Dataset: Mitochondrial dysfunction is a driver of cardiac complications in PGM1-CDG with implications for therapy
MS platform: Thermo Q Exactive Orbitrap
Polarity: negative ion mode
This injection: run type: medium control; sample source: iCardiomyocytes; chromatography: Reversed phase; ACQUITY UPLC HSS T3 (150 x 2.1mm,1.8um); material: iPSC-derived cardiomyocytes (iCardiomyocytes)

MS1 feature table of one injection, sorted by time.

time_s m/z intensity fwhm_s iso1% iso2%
836 71.014 5.8e5 31 - -
836 229.033 1.0e6 24 - -
836 251.015 4.4e5 29 - -
836 142.051 4.1e5 333 - -
839 119.035 4.9e6 45 - -
840 133.017 7.8e5 10 - -
840 246.955 5.5e5 27 - -
842 161.082 7.9e5 55 - -
843 129.092 9.8e5 61 - -
847 101.024 1.0e7 13 - -
847 174.041 4.6e5 23 - -
850 197.043 4.9e6 24 9 -
850 161.046 2.2e6 32 - -
850 253.069 6.9e5 14 - -
850 283.043 8.6e5 17 - -
850 211.028 3.7e5 20 - -
851 188.056 6.8e6 17 7 -
852 116.043 4.8e6 22 12 -
854 279.046 3.8e5 21 - -
855 318.155 3.9e5 21 - -
857 254.103 9.5e5 18 - -
857 115.042 5.6e5 6 - -
858 130.944 9.4e6 8 - -
859 334.999 3.8e5 11 - -
859 200.950 1.5e6 25 - -
859 102.028 8.8e5 25 15 -
859 145.017 6.3e5 7 - -
859 145.012 6.1e5 14 - -
859 245.939 5.2e5 27 - -
860 313.017 1.4e6 10 11 -
861 355.947 5.0e5 23 - -
861 166.996 8.2e6 22 5 -
861 244.939 4.4e6 27 6 3
861 149.009 9.2e5 35 - -
861 189.077 5.6e5 59 - -
861 227.937 4.2e5 30 - -
862 227.017 1.1e6 23 - -
862 248.999 8.4e5 23 - -
862 136.077 6.3e5 219 - -
864 198.077 4.9e5 38 - -
864 130.087 5.7e5 53 - -
864 145.017 4.6e5 11 - -
868 96.960 8.9e6 5 - -
868 256.119 4.1e5 69 - -
869 118.999 1.1e6 28 - -
869 119.035 4.2e6 30 - -
869 260.150 6.2e5 90 - -
869 85.066 3.7e5 21 - -
870 243.051 7.7e5 14 - -
870 264.963 7.2e5 16 - -
870 115.004 3.9e6 19 - -
870 145.017 4.0e5 8 - -
872 191.020 6.4e5 51 - -
872 125.061 4.7e5 69 - -
873 159.030 2.2e6 21 6 -
873 173.009 1.3e6 19 - -
876 201.077 6.3e5 31 - -
877 115.004 5.4e6 15 - -
877 145.051 2.5e6 49 7 -
877 197.007 4.6e5 16 - -
879 130.944 9.6e6 12 - -
880 341.017 5.3e5 14 - -
881 200.859 7.5e5 32 - -
882 131.071 1.4e6 56 - -
884 174.937 6.4e5 12 - -
884 98.964 5.6e5 12 - -
884 97.960 4.9e5 12 - -
884 134.895 3.7e5 76 - -
884 194.927 1.2e7 10 - -
884 216.909 3.3e6 17 - -
884 98.956 2.9e6 13 - -
884 259.839 2.6e6 10 - -
884 196.885 2.6e6 16 - -
884 196.923 1.0e6 10 - -
884 174.085 5.6e5 45 - -
884 332.189 5.2e5 27 - -
884 336.858 4.6e5 22 - -
884 314.876 4.5e5 11 - -
884 179.883 4.5e5 10 - -
885 178.963 1.1e6 18 - -
885 118.942 7.2e5 23 - -
885 200.945 6.2e5 31 - -
888 133.014 9.7e6 5 - -
888 145.014 7.3e6 30 - -
890 205.035 2.9e6 22 - -
890 141.056 1.6e6 39 - -
890 116.983 1.5e6 24 - -
890 215.184 6.8e5 40 - -
890 109.066 4.8e5 27 - -
890 171.911 4.4e5 24 - -
891 88.988 6.8e6 27 3 -
891 153.056 4.2e6 22 - -
891 230.869 4.6e5 38 - -
893 188.913 4.8e5 23 - -
895 130.944 1.0e7 8 - -
895 113.061 1.3e6 36 6 -
895 214.181 5.2e6 44 - -
895 159.066 1.2e6 89 - -
895 302.033 6.7e5 17 - -
896 284.111 6.7e5 19 - -
897 156.067 1.3e6 25 - -
897 226.145 1.7e6 109 - -
897 170.991 3.9e5 29 - -
898 280.158 1.7e6 19 - -
900 158.893 5.0e5 188 - -
901 130.944 1.1e7 5 - -
901 133.014 9.7e6 19 - -
901 171.066 1.2e6 48 - -
901 141.018 4.6e5 2 - -
903 156.075 6.9e5 43 - -
904 280.158 1.7e6 16 15 -
904 185.082 4.8e5 123 - -
904 177.040 5.2e5 29 - -
905 173.082 6.7e6 44 - -
905 186.974 5.2e5 48 - -
906 200.129 1.6e6 37 - -
907 155.071 7.8e6 47 - -
907 111.082 4.5e6 42 - -
907 99.006 7.7e5 62 - -
908 130.944 1.1e7 8 - -
908 155.002 6.2e6 128 2 -
908 127.077 4.6e6 118 - -
908 145.087 8.6e6 7 - -
908 172.958 2.2e6 53 - -
909 232.979 4.4e5 46 - -
910 185.009 2.9e6 14 7 -
911 97.030 4.8e5 25 - -
913 115.004 8.0e5 14 - -
915 227.090 6.2e5 33 - -
915 154.947 3.9e5 39 - -
916 103.040 4.9e6 167 - -
921 175.098 7.7e6 39 9 -
922 130.944 1.2e7 18 - -
923 143.035 1.0e7 7 - -
924 165.019 3.8e5 24 - -
925 201.096 3.7e5 12 - -
926 143.035 1.4e7 12 - -
926 119.035 4.4e6 14 - -
926 115.004 7.2e5 129 - -
928 130.944 1.1e7 4 - -
928 178.973 4.8e5 304 - -
928 209.138 4.0e5 98 - -
931 272.114 4.8e5 32 - -
932 228.124 4.0e5 49 - -
934 300.181 4.6e5 40 - -
936 130.944 1.1e7 2 - -
936 173.009 5.4e6 20 6 -
936 119.035 4.8e6 5 - -
936 129.019 2.0e6 23 5 -
936 111.009 6.7e5 61 - -
939 200.093 3.7e6 29 - -
939 208.134 2.9e6 99 - -
939 143.035 1.4e7 2 - -
942 119.035 5.0e6 7 - -
942 99.045 3.2e6 32 5 -
943 186.114 1.5e6 37 9 -
946 119.035 3.6e6 4 - -
946 210.150 8.1e5 68 - -
946 259.202 5.0e5 52 - -
951 155.071 6.3e6 13 - -
951 121.030 5.9e6 10 - -
951 175.061 3.0e6 4 - -
954 121.030 6.6e6 2 - -
954 99.082 6.4e5 53 - -
956 268.119 9.6e6 18 13 -
956 121.030 7.0e6 3 - -
956 119.035 4.8e6 11 - -
957 286.238 6.3e5 51 - -
958 175.061 1.0e7 6 - -
960 173.046 4.2e5 25 - -
960 121.030 9.6e6 4 - -
960 100.934 5.8e6 16 - -
960 133.014 5.3e6 3 - -
961 119.035 4.2e6 2 - -
963 121.030 1.1e7 3 7 -
963 132.923 3.9e6 15 - -
963 170.119 2.9e6 135 - -
963 184.098 7.0e5 107 - -
964 121.030 9.4e6 4 - -
964 194.906 3.9e5 206 - -
968 119.035 4.1e6 8 - -
968 100.934 5.8e6 6 - -
971 100.934 5.8e6 4 - -
973 191.020 1.2e7 36 - -
973 119.035 3.9e6 5 - -
975 156.103 4.4e6 382 - -
975 155.002 4.0e6 14 - -
975 192.023 7.6e5 34 - -
975 157.051 4.7e5 27 - -
976 132.923 3.8e6 18 - -
980 100.934 5.9e6 11 - -
980 214.145 6.3e5 84 - -
981 119.035 4.3e6 7 - -
981 131.071 1.8e6 50 - -
984 119.035 4.7e6 4 - -
987 159.103 1.1e7 8 - -
991 115.040 4.2e6 11 - -
991 100.934 6.6e6 9 - -
991 155.002 3.4e6 132 - -
991 180.103 5.9e5 76 - -
